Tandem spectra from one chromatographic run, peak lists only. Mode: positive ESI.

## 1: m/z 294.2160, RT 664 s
dominant, over 50% | 125.068, 249.159
major, 20 to 50% | 193.131, 221.166, 247.139, 294.215
minor, 5 to 20% | 112.958, 125.046, 134.093, 137.068, 158.053, 184.007, 191.112, 221.128, 222.167, 233.028, 237.114, 250.161

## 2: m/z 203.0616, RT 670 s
dominant, over 50% | 203.063
major, 20 to 50% | 188.039
minor, 5 to 20% | 137.094, 146.081, 149.983, 156.167, 159.063, 163.105, 164.041

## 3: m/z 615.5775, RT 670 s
dominant, over 50% | 615.583
minor, 5 to 20% | 98.069, 101.069, 138.103, 241.111, 260.091, 294.055, 340.053, 345.090, 391.127, 441.161, 463.306, 499.187, 500.272, 559.515, 560.513, 569.272, 613.365

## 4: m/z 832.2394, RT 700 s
dominant, over 50% | 239.094, 299.059, 355.069
major, 20 to 50% | 167.055, 225.039, 300.063, 356.069, 357.068, 359.029, 429.091
minor, 5 to 20% | 169.061, 281.052, 285.008, 295.101, 360.028, 415.038, 416.036, 419.006

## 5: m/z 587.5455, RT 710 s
dominant, over 50% | 587.550
major, 20 to 50% | 175.031
minor, 5 to 20% | 210.049, 265.183, 273.073, 273.962, 281.145, 304.122, 314.048, 357.131, 437.188, 441.131, 484.266, 585.416, 585.527
trace, up to 5% | 176.060, 549.293, 585.159

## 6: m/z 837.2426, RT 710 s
dominant, over 50% | 239.095, 299.060, 300.062, 355.067, 356.068, 357.067
major, 20 to 50% | 167.054, 225.043, 240.094, 241.093, 301.058, 302.060, 358.070, 359.032, 361.028, 417.036
minor, 5 to 20% | 285.009, 416.035

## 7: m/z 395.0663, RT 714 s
dominant, over 50% | 175.034
major, 20 to 50% | 291.166
minor, 5 to 20% | 165.102, 176.035, 206.123, 224.126, 247.082, 250.100, 264.091, 309.175, 336.226, 346.110, 349.213, 350.206, 351.195

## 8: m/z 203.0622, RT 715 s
dominant, over 50% | 203.062
minor, 5 to 20% | 112.070, 116.047, 140.056, 141.108, 148.087, 151.053, 156.175, 162.102, 169.072, 187.034, 188.039

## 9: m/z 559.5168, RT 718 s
dominant, over 50% | 559.516
minor, 5 to 20% | 175.032, 361.147, 557.224
trace, up to 5% | 117.961, 133.990, 135.005, 176.058, 195.083, 201.065, 210.041, 285.005, 303.064, 336.324, 349.169, 396.140, 447.123, 481.225

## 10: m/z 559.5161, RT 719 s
dominant, over 50% | 559.515
minor, 5 to 20% | 175.029, 332.087, 353.262, 368.143, 370.134, 382.068, 414.133, 425.141, 448.160, 493.837
trace, up to 5% | 145.028, 241.025, 312.042, 326.137

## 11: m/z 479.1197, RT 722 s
dominant, over 50% | 175.033
minor, 5 to 20% | 162.051, 175.010, 177.131, 219.104, 223.118, 225.082, 270.064, 327.117, 366.131, 380.097, 391.210, 432.205, 433.202, 434.253, 477.244
trace, up to 5% | 169.080, 376.089

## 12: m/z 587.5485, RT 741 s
dominant, over 50% | 587.548
minor, 5 to 20% | 132.984, 175.033, 283.124, 296.184, 303.155, 358.065, 395.194, 404.169, 429.128, 437.197, 496.250, 544.201, 585.214

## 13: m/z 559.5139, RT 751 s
dominant, over 50% | 559.515
minor, 5 to 20% | 175.033, 175.108, 177.039, 232.970, 237.034, 237.102, 248.966, 385.173, 425.137, 427.188, 499.216, 513.242

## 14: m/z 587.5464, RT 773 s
dominant, over 50% | 587.550
trace, up to 5% | 175.033, 271.122, 309.144, 326.070, 343.054, 365.033, 370.128, 433.147, 458.139, 519.263, 585.237

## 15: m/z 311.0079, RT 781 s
dominant, over 50% | 175.035
minor, 5 to 20% | 133.062, 174.016, 176.033, 176.067, 177.054, 230.139, 253.093, 268.149, 296.144, 309.153, 309.324

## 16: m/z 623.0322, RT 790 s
dominant, over 50% | 540.006, 623.032
major, 20 to 50% | 393.970, 477.990, 558.018
minor, 5 to 20% | 289.942, 290.922, 291.937, 331.950, 351.960, 353.957, 373.965, 413.975, 415.973, 455.985, 457.986, 475.994, 541.010

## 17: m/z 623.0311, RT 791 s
dominant, over 50% | 540.006, 623.033
major, 20 to 50% | 393.969, 475.993, 477.988, 558.014
minor, 5 to 20% | 289.945, 331.954, 351.959, 395.965, 413.976, 415.976, 455.986, 457.982, 478.978, 541.008
trace, up to 5% | 290.926, 309.951

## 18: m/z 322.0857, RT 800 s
dominant, over 50% | 152.055
minor, 5 to 20% | 97.028, 116.071, 135.027, 153.038, 153.058, 183.150, 204.971, 211.146, 211.948, 264.897, 267.876, 269.034, 296.921, 301.035, 316.926, 317.108
trace, up to 5% | 232.076

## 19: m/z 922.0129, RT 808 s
dominant, over 50% | 922.000
major, 20 to 50% | 274.092
minor, 5 to 20% | 126.051, 173.087, 183.146, 186.076, 186.121, 204.087, 211.146, 214.070, 229.151, 243.128, 244.131, 292.104, 428.224, 580.203, 715.673, 868.358

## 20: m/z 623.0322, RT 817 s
dominant, over 50% | 540.005, 623.032
major, 20 to 50% | 393.970, 475.991, 477.988, 558.016
minor, 5 to 20% | 289.943, 331.953, 351.959, 413.978, 415.972, 455.988, 457.982, 478.987, 541.009
trace, up to 5% | 329.957, 353.957, 395.963

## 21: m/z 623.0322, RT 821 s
dominant, over 50% | 540.005, 623.032
major, 20 to 50% | 393.969, 455.988, 475.995, 477.989, 558.016
minor, 5 to 20% | 287.945, 289.942, 331.953, 351.960, 413.976, 415.971, 457.982, 541.006, 559.019
trace, up to 5% | 353.955, 478.988

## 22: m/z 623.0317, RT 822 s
dominant, over 50% | 540.006, 623.032
major, 20 to 50% | 393.970, 455.987, 477.989, 558.017
minor, 5 to 20% | 289.943, 290.924, 331.953, 351.960, 413.979, 415.972, 457.984, 475.993, 541.010, 559.020
trace, up to 5% | 291.937, 395.965

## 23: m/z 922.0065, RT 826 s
dominant, over 50% | 922.012
minor, 5 to 20% | 96.027, 126.054, 138.055, 156.968, 167.029, 186.077, 197.037, 204.082, 274.092, 292.107, 326.202, 428.215, 605.989, 675.093, 693.831, 712.094, 724.047

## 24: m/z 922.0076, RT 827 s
dominant, over 50% | 922.013
minor, 5 to 20% | 127.092, 137.012, 138.046, 156.964, 204.083, 215.142, 229.146, 230.112, 268.146, 274.093, 292.105, 370.178, 398.187, 599.306, 607.305, 715.187, 738.100

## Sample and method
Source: Staphylococcus aureus
Instrument: maXis
Setting: anaerobic culture
Strain: JE2
Treatment: monoculture
Material: culture supernatant XAD16 extract
Medium: BHI liquid medium
Method: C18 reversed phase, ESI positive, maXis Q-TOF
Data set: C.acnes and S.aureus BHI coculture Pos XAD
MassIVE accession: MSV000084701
